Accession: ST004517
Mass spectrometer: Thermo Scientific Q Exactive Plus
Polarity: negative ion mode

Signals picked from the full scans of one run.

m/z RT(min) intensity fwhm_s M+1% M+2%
589.904 0.66 4.5e5 3 47 -
358.945 0.66 4.5e5 3 - -
731.881 0.66 4.2e5 3 55 -
729.882 0.66 3.7e5 3 - -
102.989 0.66 2.4e5 5 - -
748.877 0.66 2.4e5 3 - -
858.888 0.66 2.0e5 3 - -
360.942 0.66 1.9e5 3 - -
558.910 0.66 1.9e5 3 - -
559.911 0.66 1.7e5 3 - -
862.887 0.66 1.6e5 2 - -
156.963 0.66 1.4e5 4 - -
540.900 0.66 1.1e5 3 - -
146.961 0.67 1.0e6 4 - -
276.954 0.67 1.0e6 4 - -
632.876 0.67 9.1e5 3 42 31
745.859 0.67 8.8e5 2 - -
618.860 0.67 7.9e5 2 39 44
760.857 0.67 7.0e5 5 61 70
646.855 0.67 5.9e5 2 65 56
488.902 0.67 5.8e5 3 - -
406.910 0.67 4.4e5 2 - -
178.949 0.67 4.2e5 3 - -
548.853 0.67 4.1e5 2 - -
520.892 0.67 4.1e5 3 - -
776.836 0.67 3.5e5 2 - -
876.867 0.67 3.3e5 2 - -
292.930 0.67 3.1e5 3 - -
490.901 0.67 3.1e5 2 - -
504.881 0.67 2.5e5 2 - -
434.872 0.67 2.4e5 2 - -
875.868 0.67 2.4e5 2 - -
662.832 0.67 2.3e5 3 - -
86.994 0.67 2.3e5 4 - -
606.879 0.67 2.0e5 2 - -
118.966 0.67 1.7e5 2 - -
811.859 0.67 1.5e5 2 - -
717.863 0.67 1.5e5 3 - -
422.887 0.67 1.5e5 3 - -
556.877 0.67 1.5e5 2 - -
